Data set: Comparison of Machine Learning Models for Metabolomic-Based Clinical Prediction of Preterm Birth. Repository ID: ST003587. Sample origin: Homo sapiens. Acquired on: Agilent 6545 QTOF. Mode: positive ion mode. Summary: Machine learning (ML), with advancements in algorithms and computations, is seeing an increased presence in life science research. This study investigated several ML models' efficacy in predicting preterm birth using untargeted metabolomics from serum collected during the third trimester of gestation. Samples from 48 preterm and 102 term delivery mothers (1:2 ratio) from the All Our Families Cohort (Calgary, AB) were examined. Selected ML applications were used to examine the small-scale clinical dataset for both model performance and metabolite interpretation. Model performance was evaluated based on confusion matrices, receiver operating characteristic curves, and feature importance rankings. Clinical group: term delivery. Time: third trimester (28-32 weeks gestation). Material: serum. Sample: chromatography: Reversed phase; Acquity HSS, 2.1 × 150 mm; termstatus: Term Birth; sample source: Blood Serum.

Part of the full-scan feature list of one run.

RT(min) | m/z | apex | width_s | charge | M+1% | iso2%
10.40 | 553.334 | 2.0e4 | 3 | 1 | 19 | 3
10.43 | 269.209 | 2.4e4 | 4 | 1 | 12 | -
10.44 | 519.331 | 4.6e3 | 13 | 2 | 51 | -
10.45 | 313.234 | 1.6e4 | 4 | 1 | 12 | -
10.45 | 401.287 | 3.9e3 | 4 | 1 | 24 | -
10.46 | 522.355 | 4.3e4 | 5 | 1 | 19 | 2
10.46 | 544.337 | 1.3e4 | 5 | 1 | 19 | 4
10.46 | 357.260 | 7.0e3 | 4 | 1 | 16 | -
10.46 | 280.654 | 5.0e3 | 6 | 2 | 32 | -
10.46 | 402.258 | 2.9e3 | 13 | 2 | 42 | -
10.50 | 481.277 | 1.4e4 | 3 | 1 | 19 | 3
10.50 | 299.161 | 5.3e3 | 3 | 1 | 17 | -
10.50 | 322.237 | 3.4e3 | 4 | 1 | 19 | -
10.54 | 497.318 | 4.9e3 | 12 | 2 | 49 | -
10.57 | 737.501 | 3.2e3 | 10 | - | - | -
10.61 | 365.135 | 6.3e3 | 8 | 1 | 16 | -
10.64 | 475.305 | 4.6e3 | 12 | 2 | 48 | -
10.66 | 277.179 | 1.0e4 | 3 | 1 | 13 | -
10.66 | 178.581 | 3.5e3 | 4 | - | - | -
10.72 | 570.365 | 2.9e3 | 13 | 2 | 59 | -
10.77 | 453.292 | 4.1e3 | 12 | - | - | -
10.81 | 281.172 | 7.1e3 | 3 | 1 | 11 | -
10.86 | 548.352 | 3.1e3 | 12 | 2 | 58 | -
10.88 | 379.187 | 9.1e3 | 3 | 1 | 18 | 3
10.90 | 291.229 | 1.6e4 | 4 | 1 | 12 | -
10.92 | 495.293 | 3.1e3 | 3 | 1 | 22 | -
10.93 | 301.141 | 9.2e4 | 3 | 1 | 11 | 1
10.94 | 149.024 | 3.6e3 | 4 | 1 | 9 | -
10.94 | 279.159 | 3.2e3 | 4 | 1 | 24 | -
10.96 | 526.339 | 3.2e3 | 12 | - | - | -
11.02 | 331.188 | 3.5e4 | 3 | 1 | 12 | 1
11.03 | 379.187 | 9.7e3 | 5 | 1 | 19 | 4
11.06 | 349.177 | 1.3e4 | 3 | 1 | 15 | 3
11.08 | 327.228 | 3.4e3 | 3 | 1 | 21 | -
11.09 | 504.326 | 3.0e3 | 12 | - | - | -
11.12 | 283.224 | 3.0e3 | 5 | - | - | -
11.46 | 327.228 | 3.4e3 | 4 | 1 | 18 | -
11.47 | 723.428 | 5.2e3 | 2 | 1 | 27 | 7
11.58 | 368.424 | 4.8e3 | 22 | - | - | -
11.73 | 530.347 | 1.1e4 | 4 | 1 | 23 | 5
11.74 | 507.271 | 2.1e4 | 6 | 1 | 22 | 3
11.78 | 309.203 | 3.3e3 | 3 | 1 | 17 | -
11.85 | 144.982 | 5.8e3 | 59 | - | - | -
12.01 | 540.534 | 2.9e3 | 5 | - | - | -
12.03 | 509.380 | 3.0e3 | 3 | 1 | 30 | -
12.04 | 437.287 | 2.4e4 | 3 | 1 | 16 | 2
12.04 | 367.188 | 8.0e3 | 4 | 1 | 15 | 31
12.04 | 459.269 | 3.3e3 | 3 | 1 | 30 | -
12.17 | 118.123 | 3.9e3 | 25 | - | - | -
12.20 | 385.166 | 4.7e3 | 3 | 1 | 18 | 31
12.24 | 494.565 | 6.2e3 | 6 | 1 | 32 | 5
12.28 | 352.177 | 3.0e3 | 5 | 1 | 19 | 36
12.35 | 361.167 | 1.4e4 | 4 | 1 | 14 | 27
12.44 | 184.986 | 5.5e3 | 6 | - | - | -
12.45 | 682.362 | 5.9e3 | 3 | 1 | 28 | -
12.46 | 659.286 | 4.6e3 | 3 | 1 | 28 | -
12.48 | 337.167 | 1.1e4 | 7 | 1 | 14 | 31
12.48 | 463.339 | 3.5e3 | 3 | 1 | 23 | -
12.49 | 535.396 | 6.6e3 | 3 | 1 | 24 | 7
12.50 | 509.380 | 4.3e3 | 3 | 1 | 27 | -
12.52 | 522.597 | 1.5e4 | 8 | 1 | 29 | 5
12.62 | 184.986 | 4.7e3 | 19 | - | - | -
12.86 | 550.628 | 2.0e4 | 9 | 1 | 29 | 4
12.88 | 491.370 | 6.3e3 | 3 | - | - | -
12.95 | 561.412 | 1.9e4 | 3 | 1 | 23 | -
12.95 | 408.307 | 3.0e3 | 5 | 1 | 25 | -
12.96 | 583.394 | 5.8e3 | 3 | 1 | 21 | -
12.97 | 563.428 | 1.1e5 | 3 | 1 | 27 | 3
12.97 | 585.410 | 3.2e4 | 3 | 1 | 22 | 4
12.98 | 607.391 | 4.4e3 | 3 | 1 | 27 | 8
12.98 | 226.951 | 3.5e3 | 6 | - | - | -
13.06 | 144.982 | 3.5e3 | 5 | - | - | -
13.11 | 513.352 | 3.6e3 | 3 | 1 | 23 | -
13.12 | 491.370 | 1.1e4 | 4 | 1 | 22 | 4
13.12 | 535.396 | 3.3e3 | 3 | 1 | 26 | -
13.13 | 563.428 | 6.5e4 | 3 | 1 | 25 | 3
13.13 | 585.410 | 2.3e4 | 3 | 1 | 24 | 4
13.13 | 607.391 | 3.7e3 | 3 | 1 | 26 | -
13.15 | 380.208 | 2.9e3 | 8 | 1 | 21 | 34
13.66 | 144.982 | 5.0e3 | 101 | - | - | -
14.07 | 617.474 | 3.5e3 | 4 | 1 | 29 | 10
14.08 | 423.251 | 5.4e3 | 4 | 1 | 17 | 32
14.57 | 585.270 | 4.4e3 | 6 | - | - | -
14.75 | 184.986 | 3.0e4 | 15 | 1 | 4 | 30
14.75 | 98.962 | 1.3e4 | 13 | - | - | -
14.75 | 201.976 | 5.5e3 | 11 | - | - | -
14.75 | 100.956 | 4.2e3 | 15 | - | - | -
14.75 | 284.910 | 3.8e3 | 14 | 1 | 16 | -
14.75 | 139.987 | 3.7e3 | 15 | - | - | -
14.75 | 69.994 | 6.7e3 | 8 | - | - | -
14.75 | 243.884 | 5.8e3 | 13 | 1 | 14 | 31
14.75 | 145.955 | 4.0e3 | 15 | - | - | -
14.76 | 90.507 | 1.7e4 | 9 | - | - | -
14.76 | 143.959 | 1.2e4 | 15 | - | - | -
14.76 | 91.504 | 6.8e3 | 9 | - | - | -
14.76 | 99.969 | 5.8e3 | 15 | - | - | -
14.76 | 140.995 | 4.1e3 | 15 | - | - | -
14.76 | 70.991 | 2.9e3 | 8 | - | - | -
14.81 | 281.247 | 3.4e3 | 9 | 1 | 18 | -
14.90 | 619.490 | 4.6e3 | 11 | 1 | 32 | -
